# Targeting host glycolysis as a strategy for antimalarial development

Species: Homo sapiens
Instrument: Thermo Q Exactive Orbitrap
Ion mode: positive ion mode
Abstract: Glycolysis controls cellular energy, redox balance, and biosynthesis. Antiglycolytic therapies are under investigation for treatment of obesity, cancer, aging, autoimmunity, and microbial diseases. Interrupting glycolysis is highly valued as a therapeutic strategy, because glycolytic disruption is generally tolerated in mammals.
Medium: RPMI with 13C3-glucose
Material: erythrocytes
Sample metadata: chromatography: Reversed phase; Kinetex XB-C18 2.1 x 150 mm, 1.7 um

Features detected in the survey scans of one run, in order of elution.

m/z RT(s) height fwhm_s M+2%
212.934 85 1.8e5 8 -
273.950 85 1.7e5 6 -
134.979 85 1.6e5 12 -
114.055 86 2.0e5 3 -
406.005 86 1.9e5 5 -
204.000 86 1.9e5 12 -
182.987 86 1.5e5 4 -
135.102 86 1.2e5 4 -
246.931 86 2.0e5 12 -
277.906 86 2.0e5 5 -
153.959 86 1.9e5 3 -
195.123 86 1.6e5 4 -
212.955 86 1.2e5 9 -
301.141 87 1.9e5 4 -
247.963 87 1.9e5 7 -
133.097 88 1.3e5 6 -
274.103 91 1.6e5 3 -
211.097 93 1.0e5 7 -
158.042 93 2.6e5 6 -
134.979 93 1.6e5 9 -
160.031 93 1.1e5 6 -
303.953 94 1.3e5 6 -
301.141 95 2.3e5 4 -
147.076 95 1.2e5 17 -
221.006 96 7.4e4 4 -
117.092 96 2.1e5 4 -
160.116 96 9.4e4 8 -
233.078 97 2.2e5 6 -
239.128 97 7.8e4 6 -
186.956 98 2.3e5 7 -
133.097 98 1.3e5 4 -
175.119 98 1.2e5 9 -
147.044 99 2.0e5 7 -
173.523 99 1.4e5 7 -
178.090 99 8.4e4 8 -
340.081 100 2.3e5 4 -
68.352 100 1.6e5 3 -
119.082 100 9.6e4 6 -
637.157 101 2.3e5 4 -
97.040 101 1.9e5 6 -
655.154 101 1.3e5 5 -
174.992 101 8.6e4 8 -
161.092 101 2.4e5 4 -
668.086 101 1.8e5 6 -
324.412 101 1.5e5 6 -
285.014 101 9.5e4 4 -
152.952 101 8.5e4 20 -
119.090 101 8.3e4 3 -
157.043 102 2.2e5 4 -
233.982 102 2.2e5 5 -
191.978 102 8.8e4 9 -
207.000 102 7.9e4 4 -
412.138 103 9.2e4 3 -
333.064 103 8.1e4 5 -
219.010 103 8.0e4 14 -
121.102 103 7.5e4 5 -
362.011 103 2.0e5 5 -
127.123 103 7.9e4 6 -
163.039 104 6.9e4 4 -
627.175 105 1.8e5 4 -
149.020 105 1.1e5 9 -
342.073 105 2.2e5 3 -
139.021 106 1.7e5 8 -
340.046 106 1.3e5 9 -
140.070 106 8.6e4 4 -
375.224 106 8.5e4 11 -
470.144 107 2.6e5 6 -
349.074 107 2.6e5 11 -
168.962 107 6.1e4 4 -
133.101 107 5.7e4 4 -
144.081 107 5.5e4 22 -
79.502 108 2.5e5 28 -
108.001 108 1.8e5 4 -
180.946 108 1.5e5 19 -
277.062 108 1.4e5 7 -
370.053 108 6.3e4 3 -
198.957 108 5.8e4 13 -
221.973 108 1.9e5 3 -
222.113 108 1.5e5 16 -
248.148 108 1.5e5 4 -
261.088 108 6.7e4 3 -
98.513 109 2.4e5 6 -
117.006 109 1.5e5 3 -
227.200 109 7.9e4 9 -
124.087 109 6.8e4 5 -
269.968 109 4.8e4 6 -
140.070 110 1.3e5 3 -
126.494 110 8.3e4 14 -
377.263 110 6.7e4 13 -
165.091 110 5.2e4 6 -
223.118 110 5.1e4 7 -
83.086 110 1.5e5 6 -
134.956 110 1.4e5 6 -
144.957 110 1.2e5 13 -
108.001 110 1.1e5 3 -
171.102 110 7.2e4 10 -
372.101 110 4.8e4 3 -
237.960 111 1.5e5 9 -
177.164 111 1.3e5 8 -
219.175 111 1.0e5 5 -
109.077 111 5.3e4 6 -
145.069 111 1.1e5 7 -
154.967 111 1.0e5 3 -
137.133 112 1.7e5 4 -
350.101 112 1.1e5 9 -
146.118 112 6.4e4 8 -
177.127 112 4.7e4 8 -
195.102 112 4.6e4 6 -
314.084 113 2.2e5 9 -
419.315 113 8.9e4 6 -
128.082 113 6.0e4 4 -
203.223 113 4.6e4 4 -
139.087 113 4.3e4 6 -
118.006 113 1.1e5 3 -
215.139 113 1.1e5 4 -
133.065 113 6.4e4 7 -
170.097 113 6.0e4 4 -
157.084 114 2.6e5 9 -
122.060 114 1.9e5 4 -
233.079 114 1.8e5 8 -
181.086 114 7.1e4 8 -
168.962 114 6.5e4 9 -
189.127 114 5.7e4 4 -
169.086 114 5.6e4 4 -
139.039 114 5.5e4 6 -
223.169 114 4.6e4 8 -
209.190 114 4.3e4 3 -
157.515 115 1.5e5 3 -
209.965 115 1.3e5 16 -
251.201 115 1.1e5 6 -
217.159 115 4.4e4 5 -
108.001 115 1.7e5 4 -
307.083 115 6.6e4 11 -
156.102 115 6.1e4 10 -
162.076 115 5.1e4 4 -
72.045 116 2.2e5 26 -
90.092 116 1.4e5 4 -
344.091 116 1.3e5 4 -
175.108 116 9.3e4 8 -
371.315 116 4.0e4 5 -
164.071 117 5.7e4 6 -
115.059 117 5.1e4 4 -
130.123 117 4.6e4 4 -
218.139 118 2.0e5 12 -
256.081 118 1.3e5 6 -
223.988 118 9.1e4 7 -
245.967 118 4.8e4 6 -
238.071 118 1.5e5 7 -
119.062 118 1.3e5 3 -
237.960 118 1.2e5 8 -
213.959 118 1.2e5 17 -
179.107 118 1.1e5 3 -
79.059 118 1.1e5 8 -
168.065 118 5.1e4 7 -
151.076 118 3.9e4 4 -
79.045 119 1.4e5 9 -
154.061 119 8.8e4 11 -
303.884 119 4.5e4 10 -
183.175 119 4.2e4 6 -
165.091 119 4.2e4 5 -
108.000 120 1.4e5 4 -
79.050 120 1.3e5 14 -
140.996 120 1.2e5 7 -
78.995 120 1.0e5 15 -
264.968 120 1.0e5 5 -
207.159 120 4.4e4 4 -
100.511 120 2.4e5 39 -
139.021 120 1.0e5 8 -
419.315 121 9.4e4 4 -
151.061 121 4.9e4 7 -
174.132 122 4.8e4 5 -
175.112 122 4.3e4 4 -
145.035 122 3.9e4 5 -
108.001 122 1.3e5 8 -
150.014 122 9.9e4 17 -
129.054 122 9.1e4 6 -
187.134 122 8.9e4 29 -
156.991 122 8.0e4 8 -
239.089 122 4.4e4 6 -
90.508 123 1.5e5 8 -
191.977 123 7.1e4 13 -
137.071 123 6.0e4 13 -
142.098 123 4.5e4 4 -
189.066 123 4.4e4 9 -
137.046 123 2.0e5 25 -
233.078 123 2.0e5 34 -
176.038 123 1.3e5 3 -
76.999 123 1.3e5 25 -
240.109 123 9.9e4 3 -
99.532 124 1.6e5 15 -
229.975 124 9.6e4 5 -
147.076 124 9.5e4 12 -
143.118 124 7.8e4 9 -
152.032 124 7.6e4 3 -
185.128 124 7.0e4 4 -
116.962 124 4.4e4 9 -
322.107 125 1.6e5 7 -
191.082 125 4.3e4 6 -
115.039 125 4.2e4 6 -
122.060 125 2.5e5 7 -
141.983 125 1.3e5 41 -
117.006 125 1.2e5 3 -
199.988 126 2.0e5 32 -
79.047 126 9.4e4 3 -
155.118 126 4.0e4 4 -
102.971 127 2.6e5 15 -
217.957 127 2.0e5 31 -
145.955 127 9.7e4 11 -
86.004 127 9.3e4 6 -
152.128 127 7.6e4 13 -
131.086 127 3.8e4 3 -
171.993 127 2.7e5 43 -
303.058 127 2.0e5 29 -
140.071 127 1.3e5 16 -
126.972 127 8.3e4 4 -
108.081 127 7.4e4 6 -
116.002 127 6.9e4 22 -
146.996 127 6.7e4 6 -
189.127 127 4.6e4 4 -
147.055 127 4.1e4 5 -
373.098 127 3.9e4 5 -
155.974 128 1.0e5 6 -
108.045 128 6.5e4 5 -
117.006 129 8.6e4 3 -
168.066 129 6.9e4 6 -
251.201 129 8.5e4 6 -
172.977 130 2.2e5 40 -
122.060 130 2.2e5 3 -
317.115 130 2.0e5 10 -
140.951 130 1.9e5 42 -
155.070 130 8.9e4 3 -
142.098 130 8.9e4 8 -
185.129 130 4.2e4 4 -
78.989 130 9.4e4 11 -
118.968 130 7.9e4 10 -
157.086 130 6.2e4 6 -
117.070 130 4.2e4 7 -
109.077 131 8.7e4 8 -
163.050 131 3.8e4 8 -
89.508 132 2.2e5 44 -
83.022 132 1.5e5 20 -
97.995 132 1.0e5 4 -
236.975 132 9.8e4 7 -
238.928 132 4.2e4 5 -
200.972 132 2.1e5 45 -
170.097 132 8.4e4 23 -
95.061 132 7.2e4 9 -
71.086 132 6.6e4 6 -
223.989 132 3.6e4 6 -
303.883 133 1.1e5 3 -
142.967 133 8.6e4 24 -
173.082 133 7.1e4 6 -
140.962 133 7.1e4 15 -
143.959 134 2.4e5 4 -
107.951 134 2.3e5 16 -
163.940 134 2.2e5 6 -
116.967 134 2.1e5 28 -
125.961 134 1.9e5 33 -
156.966 134 1.4e5 36 -
144.957 134 1.2e5 14 -
136.953 134 1.2e5 6 -
161.012 134 1.2e5 11 -
126.972 134 1.1e5 3 -
90.948 134 1.1e5 28 -
287.162 134 9.5e4 4 -
373.098 134 9.3e4 6 -
156.042 134 9.3e4 16 -
98.962 134 8.7e4 18 -
179.017 134 6.5e4 4 -
156.077 134 6.1e4 5 -
118.943 134 1.4e5 25 -
140.071 134 1.2e5 5 -
162.968 134 9.9e4 8 -
117.935 134 6.1e4 4 -
162.058 135 6.5e4 5 -
111.969 136 8.8e4 8 -
116.090 136 7.1e4 4 -
233.113 136 1.0e5 6 -
125.964 136 8.1e4 10 -
126.956 136 5.4e4 11 -
161.060 137 6.9e4 8 -
159.065 137 5.5e4 6 -
117.006 137 8.6e4 5 -
73.048 137 7.0e4 8 -
191.082 137 7.0e4 8 -
175.112 137 6.2e4 9 -
158.003 139 7.9e4 28 -
157.061 139 6.5e4 11 -
239.089 139 3.4e4 4 -
192.159 139 9.0e4 9 -
245.078 139 8.9e4 5 -
79.053 139 6.5e4 4 -
101.097 139 6.4e4 8 -
163.965 140 8.2e4 14 -
181.086 140 7.7e4 7 -
118.968 140 6.9e4 8 -
85.041 140 6.6e4 4 -
139.963 140 6.1e4 8 -
140.071 141 1.4e5 6 -
90.508 141 1.1e5 20 -
120.981 141 1.1e5 11 -
150.014 141 7.9e4 11 -
116.962 141 7.3e4 15 -
146.996 141 5.2e4 8 -
147.076 142 6.8e4 11 -
116.090 142 6.7e4 16 -
112.967 142 6.1e4 6 -
169.977 143 2.0e5 37 -
317.115 143 1.7e5 8 -
117.960 143 9.4e4 19 -
117.070 143 6.7e4 12 -
126.956 143 6.7e4 10 -
87.081 143 7.7e4 8 -
119.090 143 7.5e4 17 -
100.113 143 6.9e4 49 -
145.035 144 6.2e4 8 -
153.956 144 1.1e5 29 -
142.061 144 9.2e4 12 -
108.045 144 6.2e4 15 -
110.021 145 2.0e5 35 -
185.984 145 9.0e4 19 -
164.079 145 8.4e4 22 -
133.105 145 6.6e4 24 -
115.059 145 6.4e4 17 -
177.128 145 6.3e4 8 -
168.066 145 6.2e4 12 -
159.964 145 4.6e4 3 -
186.981 146 2.0e5 31 -
103.059 146 7.0e4 12 -
223.989 146 6.7e4 17 -
131.070 146 6.4e4 4 -
112.087 146 5.9e4 5 -
155.118 146 5.8e4 3 -
326.057 146 1.9e5 10 -
148.116 146 7.6e4 12 -
149.117 146 7.0e4 15 -
131.086 146 6.3e4 7 -
103.051 146 6.1e4 3 -
266.233 147 8.5e4 21 -
126.103 147 8.4e4 31 -
133.975 148 7.2e4 15 -
245.079 148 6.7e4 13 -
116.002 148 5.9e4 11 -
120.024 148 9.4e4 33 -
98.962 148 6.8e4 8 -
129.053 149 7.8e4 52 -
615.156 149 6.5e4 6 -
136.931 150 1.2e5 24 -
154.967 150 1.1e5 31 -
122.020 150 1.0e5 36 -
215.912 150 8.9e4 14 -
134.060 150 6.8e4 12 -
213.142 150 6.7e4 6 -
108.081 150 6.2e4 4 -
238.928 150 1.8e5 14 -
91.028 150 1.2e5 24 -
74.063 150 9.5e4 10 -
152.128 150 8.1e4 15 -
101.035 150 6.4e4 16 -
210.933 151 1.4e5 14 -
236.957 151 1.1e5 15 -
234.957 151 1.0e5 18 -
181.097 151 7.5e4 5 -
156.991 151 6.8e4 4 -
218.984 152 1.9e5 19 -
112.018 152 1.2e5 6 -
79.017 152 2.7e5 10 -
116.079 152 5.5e4 5 -
150.014 153 5.7e4 4 -
228.899 153 8.1e4 19 -
147.076 153 6.9e4 20 -
211.941 155 1.4e5 14 -
213.941 155 1.0e5 19 -
148.097 155 6.4e4 21 -
95.061 155 6.2e4 15 -
232.956 155 5.7e4 6 -
182.093 155 6.0e4 15 -
243.027 155 5.0e4 8 -
275.935 156 1.4e5 14 -
252.919 156 1.2e5 13 -
223.963 156 8.8e4 18 -
84.065 156 6.4e4 14 -
195.931 156 5.8e4 5 -
175.112 156 5.7e4 10 -
133.927 157 5.4e4 7 -
261.037 157 8.9e4 25 -
120.967 158 1.3e5 21 -
149.091 158 7.2e4 22 -
131.071 158 7.1e4 10 -
83.022 159 5.3e4 8 -
126.078 161 4.8e4 12 -
169.061 161 5.6e4 3 -
142.050 162 6.4e4 3 -
151.087 162 4.8e4 5 -
145.105 163 8.0e4 12 -
131.086 163 7.3e4 26 -
273.167 163 6.4e4 16 -
81.020 164 1.0e5 10 -
173.021 164 6.5e4 18 -
131.123 165 7.1e4 13 -
